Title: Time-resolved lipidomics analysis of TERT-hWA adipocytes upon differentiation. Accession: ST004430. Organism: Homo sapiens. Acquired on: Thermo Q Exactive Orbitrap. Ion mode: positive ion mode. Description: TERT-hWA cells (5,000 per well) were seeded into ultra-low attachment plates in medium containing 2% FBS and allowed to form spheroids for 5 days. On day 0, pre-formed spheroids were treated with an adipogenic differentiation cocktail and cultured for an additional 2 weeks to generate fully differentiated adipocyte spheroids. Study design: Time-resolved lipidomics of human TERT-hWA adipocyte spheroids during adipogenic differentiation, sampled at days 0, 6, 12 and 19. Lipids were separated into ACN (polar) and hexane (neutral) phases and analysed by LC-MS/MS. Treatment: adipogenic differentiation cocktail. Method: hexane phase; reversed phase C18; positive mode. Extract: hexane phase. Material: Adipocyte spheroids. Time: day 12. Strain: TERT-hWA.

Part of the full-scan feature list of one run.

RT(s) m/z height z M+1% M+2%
20 348.9500 1.2e4 - - -
20 585.3765 9.2e3 - - -
22 302.2694 1.1e4 - - -
22 634.8038 9.7e3 - - -
22 361.3150 8.8e3 - - -
25 348.2386 1.2e4 - - -
25 344.2437 1.1e4 - - -
25 343.2954 9.9e3 - - -
30 428.8383 1.1e4 - - -
30 654.3332 8.7e3 - - -
36 431.8584 9.7e3 - - -
38 538.1637 1.0e4 - - -
38 378.3219 9.9e3 - - -
38 402.3585 9.3e3 - - -
46 608.3861 4.1e5 - - -
46 372.2402 3.9e5 - - -
46 352.8980 3.3e5 - - -
46 420.8855 3.2e5 - - -
46 488.8732 2.9e5 - - -
46 286.1862 2.9e5 - - -
46 282.1722 2.8e5 - - -
46 319.1369 2.8e5 - - -
46 252.1614 2.4e5 - - -
46 326.1502 2.0e5 - - -
46 410.8569 1.8e5 - - -
46 556.8607 1.8e5 - - -
46 624.8478 1.8e5 - - -
46 478.8438 1.6e5 - - -
46 379.2492 1.5e5 - - -
46 383.2047 1.5e5 - - -
46 634.8767 1.3e5 - - -
46 422.8826 1.2e5 - - -
46 342.8692 1.2e5 - - -
46 340.2133 9.6e4 - - -
46 490.8698 7.0e4 - - -
46 274.8817 6.2e4 - - -
46 344.8660 6.0e4 - - -
49 282.1551 4.1e5 - - -
49 311.1703 3.8e5 - - -
49 362.1594 3.8e5 - - -
49 430.2654 3.7e5 - - -
49 362.9266 3.7e5 - - -
49 460.2757 3.5e5 - - -
49 253.1650 3.3e5 - - -
49 490.3228 3.2e5 - - -
49 430.9145 3.1e5 - - -
49 298.2036 2.6e5 - - -
49 266.1600 2.4e5 - - -
49 310.2046 2.2e5 - - -
49 474.2916 2.1e5 - - -
49 498.9020 2.0e5 - - -
49 416.2860 2.0e5 - - -
49 460.3117 1.5e5 - - -
49 566.8894 1.4e5 - - -
49 370.2070 1.4e5 - - -
49 296.1701 1.3e5 - - -
49 257.2224 1.1e5 - - -
49 504.3378 9.5e4 - - -
49 272.9446 8.6e4 - - -
49 398.2552 8.4e4 - - -
49 257.1363 8.0e4 - - -
49 457.2778 7.2e4 - - -
49 354.8947 7.1e4 - - -
49 259.1524 7.0e4 - - -
49 408.9200 4.8e4 - - -
49 425.2150 4.6e4 - - -
51 280.2276 4.3e5 - - -
51 326.2175 4.1e5 - - -
51 273.1676 3.4e5 - - -
51 400.2547 2.6e5 - - -
51 309.2273 2.4e5 - - -
51 296.2071 2.4e5 - - -
51 296.1898 2.3e5 - - -
51 370.2440 2.3e5 - - -
51 356.1918 2.2e5 - - -
51 292.2122 2.2e5 - - -
51 326.1805 2.2e5 - - -
51 252.1809 2.0e5 - - -
51 348.1420 1.9e5 - - -
51 399.2510 1.9e5 - - -
51 255.1578 1.8e5 - - -
51 290.2329 1.8e5 - - -
51 488.2710 1.8e5 - - -
51 260.1861 1.5e5 - - -
51 368.2627 1.3e5 - - -
51 295.2118 1.3e5 - - -
51 326.2538 1.2e5 - - -
51 260.1496 1.1e5 - - -
51 324.2383 7.6e4 - - -
51 308.2071 7.3e4 - - -
51 280.1756 6.3e4 - - -
51 288.2173 6.3e4 - - -
51 354.2487 5.7e4 - - -
51 324.2026 5.5e4 - - -
51 276.1808 4.9e4 - - -
51 268.1920 4.2e4 - - -
51 513.3225 3.2e4 - - -
54 277.1285 3.2e5 - - -
54 288.9223 2.5e5 - - -
54 278.1601 2.0e5 - - -
